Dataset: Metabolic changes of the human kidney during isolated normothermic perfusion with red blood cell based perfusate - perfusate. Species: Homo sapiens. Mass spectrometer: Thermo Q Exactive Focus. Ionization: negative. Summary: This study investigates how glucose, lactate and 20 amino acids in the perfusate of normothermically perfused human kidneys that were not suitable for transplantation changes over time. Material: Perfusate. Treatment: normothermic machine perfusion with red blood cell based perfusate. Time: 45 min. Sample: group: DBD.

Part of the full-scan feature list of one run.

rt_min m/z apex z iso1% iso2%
0.28 133.066 5.2e6 - - -
0.28 286.078 5.2e6 - - -
0.28 82.030 2.5e6 - - -
0.28 166.054 1.9e6 1 4 3
0.28 123.902 1.5e6 - - -
0.28 112.985 1.0e6 - - -
0.28 135.045 8.7e5 - - -
0.28 166.983 6.9e5 - - -
0.28 149.108 5.7e5 1 9 -
0.28 147.946 5.2e5 - - -
0.28 205.895 4.3e5 - - -
0.28 288.074 3.5e5 - - -
0.28 114.936 1.6e6 - - -
0.28 182.093 9.1e5 - - -
0.28 135.945 3.3e5 - - -
0.29 248.973 6.8e7 1 2 -
0.29 161.913 1.6e7 - - -
0.29 116.928 1.3e7 - - -
0.29 134.894 5.1e6 - - -
0.29 216.853 3.6e6 - - -
0.29 85.999 3.1e6 - - -
0.29 244.897 2.0e6 - - -
0.29 243.899 1.9e6 - - -
0.29 349.073 1.7e6 1 9 6
0.29 124.984 1.6e6 - - -
0.29 117.928 1.4e6 1 6 -
0.29 115.920 8.8e5 - - -
0.29 217.854 8.1e5 1 4 -
0.29 105.989 7.9e5 - - -
0.29 159.919 7.7e5 - - -
0.29 185.924 6.9e5 - - -
0.29 245.894 6.6e5 - - -
0.29 294.830 6.5e5 1 27 9
0.29 114.934 6.0e5 - - -
0.29 163.912 4.2e5 - - -
0.29 249.970 4.1e5 - - -
0.29 404.014 4.1e5 1 20 -
0.29 111.020 4.1e5 - - -
0.29 201.906 3.9e5 - - -
0.29 118.927 3.7e5 - - -
0.29 139.932 3.6e5 - - -
0.29 316.778 3.4e5 - - -
0.29 214.859 3.4e5 - - -
0.30 136.891 1.4e6 - - -
0.30 135.894 5.3e5 1 5 23
0.31 121.029 2.5e6 1 7 -
0.31 185.060 1.8e6 1 11 -
0.31 213.055 1.8e6 1 12 13
0.31 196.912 5.7e5 - - -
0.31 137.024 4.6e5 - - -
0.31 118.030 2.9e5 - - -
0.32 305.081 1.1e6 1 19 -
0.32 151.040 8.5e5 1 9 -
0.32 229.050 6.4e5 1 12 -
0.32 197.060 3.8e5 1 12 -
0.47 194.906 2.5e6 - - -
0.47 195.905 3.7e5 - - -
1.01 133.077 4.3e5 - - -
1.05 246.950 7.3e6 1 3 4
1.05 239.067 9.9e5 1 9 2
1.08 259.028 6.8e5 1 11 4
1.11 230.997 6.9e6 1 8 4
1.11 151.040 3.4e5 1 8 -
1.11 293.179 3.1e5 1 12 6
1.12 273.080 1.3e6 1 12 5
1.12 265.148 1.2e6 1 11 4
1.14 339.199 6.0e5 1 20 4
1.14 132.868 3.4e5 - - -
1.16 187.007 3.0e6 1 7 4
1.16 325.184 1.2e6 1 18 2
1.16 311.168 1.2e6 1 16 4
1.17 172.991 6.4e5 1 7 5
1.18 297.152 4.2e5 1 16 5
1.20 117.004 4.1e5 - - -
1.24 238.077 3.5e5 2 21 -
1.24 206.942 2.9e5 - - -
1.28 205.159 3.7e5 1 15 -
1.30 314.078 1.0e6 - - -
1.32 112.985 5.5e5 - - -
1.32 207.102 1.2e6 1 12 -
1.33 240.058 1.3e6 1 8 -
1.33 205.087 3.5e5 1 10 -
1.34 285.207 4.4e5 1 17 -
1.37 182.988 9.8e5 1 3 -
1.38 224.062 1.3e6 2 19 -
1.38 239.128 5.5e5 - - -
1.39 151.040 1.3e6 - - -
1.40 396.348 6.3e5 1 26 4
1.40 160.935 3.7e5 - - -
1.43 225.062 2.1e6 1 3 6
1.43 327.232 1.3e6 1 24 -
1.45 303.232 3.3e6 1 20 -
1.45 305.248 5.5e5 1 21 -
1.47 166.044 3.2e5 - - -
1.47 163.087 6.8e5 1 10 -
1.48 207.102 5.4e5 - - -
1.48 172.991 4.7e5 - - -
1.48 281.248 6.4e7 1 20 -
1.48 283.263 4.9e7 1 20 2
1.48 279.233 3.2e7 1 19 -
1.48 239.059 1.0e7 1 1 10
1.48 165.041 8.0e6 - - -
1.48 223.028 3.7e6 1 2 8
1.48 187.007 1.7e6 1 7 5
1.48 269.248 1.4e6 1 19 -
1.48 297.047 1.3e6 - - -
1.48 351.220 1.1e6 1 18 -
1.48 373.044 8.6e5 1 31 15
1.48 166.040 7.9e5 - - -
1.48 149.072 7.7e5 1 8 -
1.48 241.039 7.3e5 - - -
1.48 315.074 6.2e5 1 16 -
1.48 377.236 5.9e5 1 28 -
1.48 267.233 5.6e5 1 19 -
1.48 167.037 5.4e5 - - -
1.48 343.284 5.3e5 1 22 33
1.48 109.040 5.2e5 1 8 -
1.48 379.252 5.1e5 1 19 -
1.48 341.269 5.1e5 1 24 -
1.48 138.013 4.7e5 - - -
1.48 307.264 4.5e5 - - -
1.48 309.279 4.3e5 - - -
1.48 301.217 2.9e5 1 22 -
1.48 375.220 2.8e5 1 26 -
1.49 255.233 1.2e8 1 18 1
1.49 253.217 7.6e6 1 15 -
1.49 313.078 4.8e6 - - -
1.49 299.026 1.9e6 - - -
1.49 315.253 1.8e6 1 19 27
1.49 277.217 1.8e6 1 19 -
1.49 149.009 5.5e5 - - -
1.49 371.066 5.2e5 - - -
1.49 224.027 4.9e5 - - -
1.49 511.473 4.7e5 1 34 -
1.49 447.064 4.1e5 1 35 22
1.49 300.025 3.9e5 - - -
1.49 537.488 3.8e5 1 45 -
1.49 318.228 3.4e5 - - -
1.49 539.504 3.4e5 1 34 -
1.49 151.051 3.2e5 - - -
1.49 315.057 3.2e5 - - -
1.49 277.144 8.2e6 1 16 2
1.49 241.217 1.2e6 1 19 -
1.49 301.238 4.3e5 1 20 -
1.50 510.611 6.1e5 1 30 -
1.50 350.358 5.3e5 1 15 -
1.50 327.253 3.4e5 1 23 -
1.50 251.352 3.2e5 - - -
1.51 254.371 1.0e8 1 14 1
1.51 253.365 2.3e7 - - -
1.51 227.201 4.2e6 1 14 -
1.51 314.392 3.5e6 1 15 11
1.51 293.175 3.1e6 1 14 -
1.51 252.359 2.9e6 - - -
1.51 199.170 2.2e6 1 11 -
1.51 225.007 1.3e6 - - -
1.51 297.243 1.0e6 1 19 -
1.51 313.385 6.5e5 - - -
1.51 300.376 5.6e5 1 24 -
1.51 509.749 4.7e5 1 27 -
1.51 185.154 3.5e5 - - -
1.51 269.212 3.4e5 - - -
1.51 225.186 3.4e5 - - -
1.51 336.374 3.3e5 1 20 -
1.51 356.171 2.9e5 - - -
1.51 238.343 2.9e5 - - -
1.51 213.186 2.9e5 - - -
1.51 157.123 8.3e6 1 9 -
1.51 187.134 4.0e6 1 9 -
1.51 171.139 2.4e6 1 9 -
1.51 271.228 5.5e5 1 19 -
1.51 171.102 4.3e5 - - -
1.51 299.259 4.2e5 1 21 -
1.51 595.493 4.2e5 1 36 -
1.51 593.478 3.9e5 1 32 -
1.51 169.123 3.6e5 - - -
1.51 213.149 3.4e5 - - -
1.51 467.374 3.2e5 1 33 -
1.51 167.020 2.9e5 - - -
1.52 73.029 1.2e6 - - -
1.55 346.099 5.1e6 1 12 7
1.55 286.078 2.1e6 - - -
1.55 166.054 1.2e6 1 6 -
1.55 165.019 1.1e6 - - -
1.56 108.996 3.0e5 - - -
1.57 84.009 4.3e5 - - -
1.58 243.899 6.7e5 - - -
1.58 157.872 4.0e5 - - -
1.59 155.874 7.0e5 - - -
1.60 142.020 3.0e5 - - -
1.61 158.939 6.3e5 - - -
1.62 120.038 5.8e5 - - -
1.64 185.118 4.1e5 - - -
1.66 157.087 6.8e5 - - -
1.66 353.160 3.6e5 - - -
1.67 89.024 3.6e5 - - -
1.67 343.025 3.4e5 1 10 -
1.67 141.017 7.4e6 - - -
1.67 133.050 3.0e5 - - -
1.69 146.966 2.4e6 - - -
1.71 159.102 7.3e7 1 9 -
1.71 319.212 5.3e5 1 14 -
1.71 241.105 4.2e5 1 11 -
1.72 242.176 4.5e5 1 13 -
1.75 216.880 4.2e5 - - -
1.77 132.868 7.4e5 - - -
1.77 191.858 5.6e5 - - -
1.78 189.861 7.0e5 - - -
1.79 134.865 5.1e5 - - -
1.80 164.839 5.1e5 - - -
1.83 136.892 5.1e6 - - -
1.83 132.900 9.2e5 - - -
1.83 134.895 1.7e7 - - -
1.83 135.894 1.8e6 - - -
1.83 137.892 4.6e5 - - -
1.90 115.007 1.2e6 1 4 -
1.91 182.093 7.1e5 1 9 -
1.91 216.854 3.4e5 - - -
1.92 130.944 1.3e6 - - -
1.93 115.921 1.8e6 1 12 3
1.93 161.913 3.2e5 - - -
1.95 121.031 4.0e5 - - -
1.95 155.002 5.3e6 1 2 1
1.98 156.996 6.4e5 - - -
1.99 377.236 7.0e5 1 22 -
1.99 303.232 5.7e5 1 21 -
2.00 283.264 2.7e7 1 20 2
2.00 281.248 1.4e7 1 19 -
2.00 279.233 6.0e6 1 18 -
2.00 165.019 1.4e6 - - -
2.00 379.251 1.2e6 1 19 -
2.00 317.225 7.2e5 1 20 35
2.00 311.168 5.4e5 1 19 -
2.00 118.927 4.9e5 - - -
2.00 224.062 4.2e5 2 22 -
2.00 111.020 3.4e5 - - -
2.00 345.281 3.3e5 1 16 -
2.00 265.148 3.0e5 1 12 -
2.00 375.220 2.9e5 1 19 -
2.01 116.928 1.8e7 - - -
2.01 87.009 3.8e6 1 3 -
2.01 253.217 2.9e6 1 16 -
2.01 117.928 2.1e6 - - -
2.01 319.240 1.2e6 1 19 31
2.01 269.248 9.8e5 1 17 -
2.01 114.934 8.2e5 - - -
2.01 325.184 4.9e5 1 21 -
2.01 315.209 3.7e5 1 17 26
2.01 267.233 3.4e5 1 20 -
2.01 277.217 3.3e5 1 25 -
2.01 330.918 3.0e5 1 28 41
2.01 255.233 5.1e7 1 17 1
2.01 351.220 2.1e6 1 17 -
2.01 241.217 1.4e6 1 15 -
2.01 291.209 1.2e6 1 17 30
2.01 94.980 8.1e5 - - -
2.01 315.254 6.6e5 1 26 96
2.01 278.995 4.4e5 - - -
2.01 132.954 3.9e5 - - -
2.01 323.057 3.1e5 - - -
2.01 225.007 3.0e5 - - -
2.02 254.371 2.0e7 1 15 1
2.02 253.365 4.4e6 - - -
2.02 227.201 2.7e6 1 12 -
2.02 151.051 9.1e5 1 8 -
2.02 350.358 7.1e5 1 15 -
2.02 314.392 6.0e5 1 19 43
2.02 252.358 5.4e5 - - -
2.02 80.917 1.1e6 - - -
2.02 130.957 1.1e6 - - -
2.02 78.919 9.3e5 - - -
2.02 115.040 2.8e5 - - -
2.03 322.055 4.3e6 - - -
2.03 324.052 1.6e6 1 9 6
2.03 92.928 1.4e6 - - -
2.03 199.170 5.5e5 1 13 -
2.03 98.967 4.3e5 - - -
2.03 380.013 3.2e5 - - -
2.04 277.144 1.2e6 1 15 -
2.04 119.947 6.1e5 - - -
2.05 157.123 8.1e6 1 9 -
2.05 171.139 1.1e6 1 9 -
2.06 129.056 3.4e6 1 6 -
2.06 293.175 4.8e5 1 18 -
2.08 143.107 2.2e7 1 9 -
2.12 129.092 7.3e5 1 7 -
2.13 195.906 3.6e5 1 8 -
2.15 194.906 2.5e6 - - -
2.19 141.092 1.7e6 1 9 -
2.25 132.868 7.6e5 - - -
2.25 134.865 5.0e5 - - -
2.27 187.134 1.2e6 1 9 -
2.31 115.076 6.4e5 - - -
2.49 70.946 5.0e5 - - -
2.55 343.025 4.3e5 - - -
2.64 353.160 5.8e5 - - -
2.73 195.079 1.4e6 1 9 32
2.91 124.991 3.2e5 - - -
2.95 171.008 2.3e6 - - -
3.00 279.039 1.1e6 1 9 31
3.10 121.029 4.0e5 - - -
3.12 151.026 7.4e6 - - -
3.21 171.008 7.2e6 1 5 34
3.21 152.029 4.2e5 1 8 -
3.21 92.025 3.3e5 - - -
3.22 136.028 2.9e5 - - -
3.23 135.031 2.7e7 1 5 -
3.32 125.946 5.0e5 - - -
3.33 252.941 4.1e5 - - -
3.34 87.972 9.1e5 - - -
3.34 89.969 7.0e5 - - -
3.34 123.949 5.2e5 - - -
3.35 70.946 1.4e6 - - -
3.35 193.979 1.2e6 - - -
3.35 197.973 7.9e5 - - -
3.37 195.976 1.5e6 - - -
3.37 94.925 8.8e5 - - -
3.37 330.918 3.6e5 - - -
3.37 144.970 8.6e5 - - -
3.38 142.973 2.6e6 - - -
3.39 140.976 2.5e6 - - -
3.42 208.934 5.2e5 - - -
3.42 198.954 3.5e5 - - -
3.43 72.943 1.2e6 - - -
3.47 158.939 1.6e6 1 2 -
3.47 369.155 3.5e5 - - -
3.49 162.842 6.4e5 - - -
3.50 164.839 6.1e5 - - -
3.55 220.971 6.2e5 - - -
3.58 216.853 3.8e5 - - -
3.60 148.028 5.8e6 1 4 36
3.60 96.970 1.2e6 - - -
3.60 159.939 6.8e5 - - -
3.60 238.912 4.7e5 - - -
3.60 174.964 5.5e5 1 12 33
3.60 98.967 4.6e5 - - -
3.63 160.935 2.4e6 - - -
3.65 131.035 6.6e5 - - -
3.66 87.045 3.0e5 - - -
3.74 131.071 5.7e6 1 6 -
3.76 146.046 3.0e5 - - -
3.84 137.892 6.5e5 - - -
3.89 136.891 7.4e6 - - -
3.89 132.900 1.5e6 - - -
3.90 134.895 2.6e7 - - -
3.90 135.894 2.6e6 - - -
3.92 175.047 4.9e5 - - -
3.99 112.051 1.6e7 1 4 -
4.04 119.947 4.7e5 - - -
4.06 125.024 3.8e5 - - -
4.23 178.051 3.8e6 1 9 -
4.80 112.985 3.1e5 - - -
4.89 267.073 4.9e5 - - -
4.96 146.966 2.6e6 - - -
5.15 194.906 1.4e6 - - -
5.24 200.119 6.5e5 - - -
5.39 158.072 9.2e5 - - -
5.44 146.983 3.8e5 1 5 38
5.45 188.949 4.0e5 - - -
5.46 188.045 8.9e5 - - -
5.47 185.012 3.5e5 - - -
5.47 91.028 4.7e5 - - -
5.53 187.042 1.4e7 - - -
5.53 186.103 2.2e6 1 12 1
5.53 201.038 1.3e6 - - -
5.53 147.092 1.1e6 - - -
5.53 171.027 9.1e5 - - -
5.53 161.913 6.8e5 - - -
5.53 376.110 3.8e5 - - -
5.53 214.135 3.3e5 - - -
5.53 89.024 7.3e7 1 3 -
5.53 186.045 3.3e6 - - -
5.53 133.077 4.3e5 - - -
5.71 216.853 5.4e5 - - -
6.37 263.103 3.2e5 - - -
6.54 245.894 3.3e5 - - -
6.55 243.899 9.1e5 - - -
6.77 103.040 1.4e6 - - -
7.15 115.007 8.5e5 - - -
7.18 277.073 3.4e5 - - -
7.35 269.087 4.6e5 1 11 -
7.42 73.029 7.7e5 - - -
7.56 186.103 1.7e6 - - -
7.61 278.981 1.9e6 - - -
7.61 225.061 6.4e5 1 9 -
7.69 215.033 7.9e6 - - -
7.69 367.105 7.5e5 - - -
7.70 242.051 5.1e6 1 6 -
7.70 217.030 2.6e6 - - -
7.75 359.119 7.2e5 - - -
7.75 216.036 5.0e5 - - -
7.75 180.059 7.0e5 - - -
7.77 222.076 3.8e5 - - -
7.81 179.056 1.0e7 - - -
7.81 240.080 5.6e5 - - -
7.81 246.121 4.0e5 - - -
7.82 101.024 7.2e5 - - -
7.82 71.014 3.0e5 - - -
7.86 161.045 1.2e6 - - -
7.87 143.035 7.2e5 - - -
